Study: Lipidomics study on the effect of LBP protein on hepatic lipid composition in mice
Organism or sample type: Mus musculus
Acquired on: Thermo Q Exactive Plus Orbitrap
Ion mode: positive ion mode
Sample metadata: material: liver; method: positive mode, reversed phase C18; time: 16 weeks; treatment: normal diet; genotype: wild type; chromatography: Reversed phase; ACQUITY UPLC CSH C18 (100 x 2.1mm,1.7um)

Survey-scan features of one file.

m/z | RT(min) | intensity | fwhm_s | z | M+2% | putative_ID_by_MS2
875.8918 | 16.82 | 1.5e6 | 7 | - | - |
846.7582 | 16.82 | 1.5e6 | 7 | 1 | - |
218.9512 | 16.82 | 1.4e6 | 5 | - | - |
577.5213 | 16.82 | 1.3e6 | 7 | 1 | - |
225.1973 | 16.82 | 1.2e6 | 5 | - | - |
926.8202 | 16.84 | 6.7e6 | 11 | 1 | - | TG 56:5, C59H104O6 [M+NH4]+
931.7757 | 16.93 | 2.8e6 | 14 | 1 | - | C59H104O6 [M+Na]+
810.7580 | 16.96 | 1.1e7 | 6 | 1 | 17 |
815.7135 | 16.96 | 5.3e6 | 6 | 1 | 18 |
862.7893 | 16.96 | 4.5e6 | 7 | 1 | 29 | TG 51:2, C54H100O6 [M+NH4]+
888.8050 | 16.96 | 4.4e6 | 6 | 1 | - | TG 53:3, C56H102O6 [M+NH4]+
836.7737 | 16.96 | 4.0e6 | 6 | 1 | - | TG 49:1, C52H98O6 [M+NH4]+
867.7451 | 16.96 | 2.3e6 | 7 | 1 | 19 |
893.7604 | 16.96 | 2.2e6 | 6 | 1 | 22 | C56H102NaO6+
841.7293 | 16.96 | 1.9e6 | 6 | 1 | 21 |
952.8358 | 16.96 | 1.6e6 | 10 | 1 | - | TG 58:6, C61H106O6 [M+NH4]+
369.3529 | 16.98 | 2.5e6 | 6 | 1 | - | C27H45+
914.8235 | 16.98 | 1.6e6 | 7 | 1 | - | TG 55:4, C58H104O6 [M+NH4]+
913.8228 | 16.98 | 1.1e6 | 9 | - | - |
902.8198 | 17.07 | 9.1e7 | 7 | 1 | 31 | TG 54:3, C57H104O6 [M+NH4]+
855.7436 | 17.07 | 2.3e7 | 7 | 1 | - |
881.7594 | 17.07 | 1.8e7 | 7 | 1 | 21 | C55H102O6 [M+Na]+
960.8986 | 17.07 | 6.6e6 | 7 | 1 | 24 |
907.7751 | 17.07 | 6.6e6 | 5 | 1 | 19 |
946.8827 | 17.07 | 5.8e6 | 7 | 1 | - |
1688.4958 | 17.07 | 5.7e6 | 7 | 1 | 77 |
1709.5591 | 17.07 | 3.6e6 | 5 | 1 | - |
219.1974 | 17.07 | 3.4e6 | 5 | - | - |
1714.5127 | 17.07 | 3.2e6 | 4 | 1 | 76 |
871.7183 | 17.07 | 2.4e6 | 8 | 1 | - |
219.2041 | 17.07 | 2.1e6 | 5 | - | - |
219.4482 | 17.07 | 2.0e6 | 6 | - | - |
897.7298 | 17.07 | 2.0e6 | 9 | 1 | - |
986.9138 | 17.07 | 1.4e6 | 7 | 1 | - |
972.8981 | 17.07 | 1.3e6 | 7 | - | - |
824.7734 | 17.09 | 1.3e9 | 6 | 1 | 18 |
850.7887 | 17.09 | 6.5e8 | 5 | 1 | 23 |
876.8042 | 17.09 | 3.2e8 | 7 | 1 | 25 | TG 52:2, C55H102O6 [M+NH4]+
551.5054 | 17.09 | 5.9e7 | 5 | 1 | 6 |
894.8514 | 17.09 | 2.9e7 | 6 | 1 | 19 |
908.8666 | 17.09 | 2.8e7 | 6 | 1 | 19 | TG 54:0, C57H110O6 [M+NH4]+
1631.5112 | 17.09 | 2.5e7 | 6 | 1 | 67 |
1657.5267 | 17.09 | 1.7e7 | 5 | 1 | 70 |
920.8669 | 17.09 | 1.4e7 | 7 | 1 | 22 |
934.8826 | 17.09 | 1.4e7 | 7 | 1 | 21 |
577.5210 | 17.09 | 1.4e7 | 5 | 1 | - | C37H69O4+
206.1898 | 17.09 | 1.4e7 | 5 | 2 | - |
1636.4651 | 17.09 | 1.0e7 | 8 | 1 | 69 |
928.8355 | 17.09 | 9.9e6 | 6 | 1 | - |
206.1961 | 17.09 | 9.5e6 | 6 | 2 | - |
1683.5432 | 17.09 | 9.1e6 | 5 | 1 | 82 |
206.4406 | 17.09 | 8.1e6 | 5 | - | - |
1662.4826 | 17.09 | 7.6e6 | 5 | 1 | 65 |
212.6936 | 17.09 | 6.8e6 | 5 | 2 | - |
206.4468 | 17.09 | 5.1e6 | 6 | - | - |
212.7002 | 17.09 | 4.2e6 | 5 | 2 | - |
212.9443 | 17.09 | 4.0e6 | 5 | - | - |
579.5354 | 17.09 | 3.2e6 | 6 | 1 | - |
603.5372 | 17.09 | 3.1e6 | 7 | - | - | C39H72O5 [M+H-H2O]+
778.7681 | 17.09 | 2.6e6 | 6 | 1 | - |
212.9509 | 17.09 | 2.5e6 | 5 | - | - |
851.8882 | 17.09 | 2.0e6 | 5 | - | - |
523.4739 | 17.09 | 1.7e6 | 6 | - | - | C33H63O4+
219.4548 | 17.09 | 1.4e6 | 6 | - | - |
826.2068 | 17.09 | 1.3e6 | 5 | - | - |
301.5488 | 17.11 | 2.6e6 | 6 | - | - |
301.5386 | 17.11 | 1.3e6 | 9 | - | - |
829.7282 | 17.13 | 3.0e7 | 14 | 1 | 19 |
845.7026 | 17.13 | 3.7e6 | 14 | 1 | 17 |
864.8042 | 17.22 | 1.9e7 | 5 | 1 | - | TG 51:1, C54H102O6 [M+NH4]+
890.8198 | 17.22 | 4.1e6 | 5 | 1 | - |
869.7599 | 17.22 | 3.3e6 | 5 | 1 | 23 | C54H102O6 [M+Na]+
892.8335 | 17.22 | 2.9e6 | 7 | 1 | - |
838.7886 | 17.24 | 5.7e7 | 5 | 1 | 18 | TG 49:0, C52H100O6 [M+NH4]+
843.7440 | 17.24 | 9.8e6 | 5 | 1 | 17 | C52H100O6 [M+Na]+
1650.4821 | 17.24 | 1.6e6 | 5 | 1 | 75 |
565.5212 | 17.24 | 1.5e6 | 5 | 1 | - |
909.7906 | 17.31 | 2.7e6 | 4 | - | - |
904.8346 | 17.33 | 4.3e7 | 6 | 1 | - | TG 54:2, C57H106O6 [M+NH4]+
906.8474 | 17.33 | 3.1e7 | 6 | 1 | - | TG 54:1, C57H108O6 [M+NH4]+
883.7744 | 17.33 | 2.2e7 | 6 | 1 | - |
930.8504 | 17.33 | 8.4e6 | 5 | 1 | - |
1718.5420 | 17.33 | 7.4e6 | 10 | 1 | 74 |
899.7488 | 17.33 | 2.7e6 | 7 | - | - |
878.8188 | 17.35 | 8.7e8 | 5 | 1 | 25 | TG 52:1, C55H104O6 [M+NH4]+
579.5362 | 17.35 | 7.2e7 | 6 | 1 | 9 |
922.8819 | 17.35 | 5.1e7 | 6 | 1 | 21 |
936.8976 | 17.35 | 4.8e7 | 6 | 1 | 25 |
1713.5879 | 17.35 | 3.7e7 | 5 | 1 | 66 |
948.8978 | 17.35 | 1.6e7 | 5 | 1 | 26 |
962.9136 | 17.35 | 1.6e7 | 5 | 1 | 28 |
219.7012 | 17.35 | 9.8e6 | 5 | 2 | - |
605.5524 | 17.35 | 9.4e6 | 5 | 1 | - | C39H73O4+
577.5207 | 17.35 | 7.7e6 | 5 | 1 | - | C37H69O4+
1739.6026 | 17.35 | 6.1e6 | 6 | 1 | 73 |
219.9518 | 17.35 | 5.9e6 | 5 | - | - |
219.7080 | 17.35 | 5.6e6 | 5 | 2 | - |
219.9586 | 17.35 | 3.4e6 | 5 | - | - |
956.8579 | 17.35 | 2.7e6 | 6 | 1 | - |
313.2745 | 17.35 | 2.1e6 | 7 | - | - |
279.0942 | 17.35 | 1.6e6 | 27 | - | - |
300.1455 | 17.35 | 1.2e6 | 28 | - | - |
852.8039 | 17.37 | 2.3e9 | 6 | 1 | 19 |
1687.5725 | 17.37 | 6.1e7 | 5 | 1 | 81 |
551.5049 | 17.37 | 3.8e7 | 6 | 1 | 6 |
213.1974 | 17.37 | 2.6e7 | 6 | 2 | - |
213.2040 | 17.37 | 1.6e7 | 6 | 2 | - |
213.4480 | 17.37 | 1.5e7 | 6 | - | - |
213.4547 | 17.37 | 9.4e6 | 6 | - | - |
853.7290 | 17.37 | 5.8e6 | 5 | - | - |
301.5439 | 17.37 | 5.7e6 | 9 | - | - |
853.2551 | 17.37 | 3.1e6 | 6 | - | - |
213.9502 | 17.37 | 1.1e6 | 5 | - | - |
857.7590 | 17.39 | 3.6e7 | 14 | 1 | 18 |
1692.5252 | 17.39 | 1.2e7 | 10 | 1 | 79 |
873.7331 | 17.39 | 4.3e6 | 13 | 1 | 24 |
866.8199 | 17.47 | 9.1e7 | 7 | 1 | 20 |
892.8356 | 17.47 | 1.6e7 | 5 | 1 | - |
1701.5912 | 17.47 | 2.9e6 | 5 | 1 | 58 |
1706.5449 | 17.47 | 2.0e6 | 5 | 1 | 74 |
897.7909 | 17.47 | 1.3e6 | 7 | 1 | - | C56H106O6 [M+Na]+
593.5533 | 17.47 | 1.3e6 | 4 | - | - | C38H73O4+
565.5207 | 17.47 | 1.2e6 | 4 | - | - | C36H69O4+
871.7755 | 17.50 | 8.9e6 | 5 | 1 | 15 |
829.7290 | 17.52 | 1.5e6 | 9 | 1 | - |
911.8066 | 17.56 | 6.1e6 | 5 | 1 | 20 |
934.8818 | 17.56 | 6.0e6 | 5 | 1 | - |
933.8698 | 17.56 | 4.1e6 | 5 | - | - |
932.8680 | 17.56 | 4.1e6 | 5 | - | - | TG 56:2, C59H110O6 [M+NH4]+
906.8510 | 17.58 | 1.8e8 | 5 | 1 | - | TG 54:1, C57H108O6 [M+NH4]+
579.5367 | 17.58 | 4.8e7 | 6 | 1 | 10 | C37H71O4+
607.5685 | 17.58 | 3.0e7 | 6 | 1 | 11 | C39H75O4+
220.2054 | 17.58 | 2.2e7 | 6 | 2 | - |
886.7939 | 17.58 | 2.1e7 | 10 | 1 | 9 |
1748.5900 | 17.58 | 1.3e7 | 9 | 1 | 85 |
1769.6510 | 17.58 | 5.6e6 | 5 | 1 | 90 |
901.7657 | 17.58 | 4.3e6 | 10 | 1 | 25 |
990.9471 | 17.58 | 3.6e6 | 6 | 1 | - |
976.9311 | 17.58 | 3.0e6 | 5 | 1 | - |
605.5524 | 17.58 | 2.5e6 | 5 | - | - | C39H73O4+
880.3523 | 17.58 | 2.3e6 | 9 | 3 | - |
1774.6038 | 17.58 | 2.1e6 | 5 | 1 | 105 |
226.7092 | 17.58 | 1.8e6 | 5 | 2 | - |
341.3063 | 17.58 | 1.6e6 | 191 | 1 | - | C21H41O3+
1715.6029 | 17.58 | 1.4e6 | 10 | - | - |
848.7730 | 17.58 | 1.3e6 | 9 | - | - | TG 50:2, C53H98O6 [M+NH4]+
984.8879 | 17.58 | 1.2e6 | 8 | - | - |
226.7159 | 17.58 | 1.2e6 | 6 | 2 | - |
880.8360 | 17.60 | 2.0e9 | 6 | 1 | 20 | TG 52:0, C55H106O6 [M+NH4]+
964.9300 | 17.60 | 5.4e7 | 6 | 1 | 25 |
950.9144 | 17.60 | 5.2e7 | 6 | 1 | 26 |
1743.6371 | 17.60 | 4.4e7 | 6 | 1 | 87 |
220.2122 | 17.60 | 1.5e7 | 6 | 2 | - |
220.4559 | 17.60 | 1.3e7 | 6 | - | - |
220.4629 | 17.60 | 8.8e6 | 6 | - | - |
921.8638 | 17.60 | 4.5e6 | 10 | - | - |
985.8864 | 17.60 | 1.4e6 | 5 | - | - |
220.9578 | 17.60 | 1.1e6 | 5 | - | - |
301.5427 | 17.62 | 2.9e6 | 6 | - | - |
885.7908 | 17.64 | 3.3e7 | 11 | - | - |
920.8683 | 17.69 | 1.9e6 | 6 | - | - |
894.8515 | 17.71 | 3.0e7 | 6 | 1 | 21 | TG 53:0, C56H108O6 [M+NH4]+
824.7736 | 17.71 | 3.0e7 | 5 | 1 | 18 |
829.7290 | 17.71 | 4.7e6 | 6 | 1 | 17 |
899.8067 | 17.71 | 3.9e6 | 5 | 1 | 22 |
855.7449 | 17.71 | 2.1e6 | 6 | - | - |
838.7892 | 17.77 | 1.4e6 | 5 | 1 | 17 | TG 49:0, C52H100O6 [M+NH4]+
908.8677 | 17.80 | 3.9e8 | 5 | 1 | 22 | TG 54:0, C57H110O6 [M+NH4]+
913.8222 | 17.80 | 2.8e7 | 7 | 1 | 22 |
936.8981 | 17.80 | 2.1e7 | 7 | 1 | 22 |
607.5689 | 17.80 | 1.4e7 | 5 | 1 | 10 |
992.9625 | 17.80 | 1.1e7 | 7 | 1 | 26 |
978.9466 | 17.80 | 1.1e7 | 5 | 1 | 28 | C62H124NO6+
935.8832 | 17.80 | 5.7e6 | 5 | - | - |
934.8833 | 17.80 | 5.7e6 | 7 | - | - | C59H116NO6+
227.2131 | 17.80 | 4.1e6 | 5 | 2 | - |
227.4639 | 17.80 | 2.7e6 | 5 | - | - |
227.2204 | 17.80 | 2.7e6 | 5 | - | - |
929.7969 | 17.80 | 2.6e6 | 7 | 1 | 26 |
1799.7015 | 17.80 | 1.8e6 | 4 | - | - |
227.4711 | 17.80 | 1.8e6 | 4 | - | - |
878.8205 | 17.82 | 3.0e7 | 7 | 1 | - | TG 52:1, C55H104O6 [M+NH4]+
1748.5888 | 17.82 | 1.8e6 | 5 | 1 | 80 |
949.8967 | 17.82 | 1.5e6 | 7 | - | - |
1743.6370 | 17.82 | 1.2e6 | 5 | 1 | 84 |
852.8046 | 17.84 | 7.7e7 | 7 | 1 | 19 |
880.8358 | 17.95 | 5.5e7 | 7 | 1 | 19 | TG 52:0, C55H106O6 [M+NH4]+
885.7910 | 17.95 | 1.2e7 | 7 | 1 | 19 |
964.9301 | 17.95 | 3.1e6 | 7 | - | - |
936.8992 | 17.98 | 6.3e6 | 7 | 1 | 23 |
941.8549 | 18.00 | 1.2e6 | 5 | 1 | - |
1066.9582 | 18.09 | 1.1e6 | 7 | 1 | 33 |
965.9341 | 18.16 | 1.7e6 | 7 | 1 | - |
796.7427 | 20.04 | 6.2e6 | 5 | 1 | 18 | TG 46:0, C49H94O6 [M+NH4]+
848.7745 | 20.04 | 3.0e6 | 5 | 1 | - | TG 50:2, C53H98O6 [M+NH4]+
822.7587 | 20.04 | 2.5e6 | 5 | 1 | - | TG 48:1, C51H96O6 [M+NH4]+
801.6980 | 20.04 | 1.7e6 | 5 | 1 | - |
850.7895 | 20.06 | 4.8e7 | 5 | 1 | - |
829.7288 | 20.06 | 1.7e7 | 7 | 1 | 16 |
855.7447 | 20.06 | 8.2e6 | 5 | 1 | - |
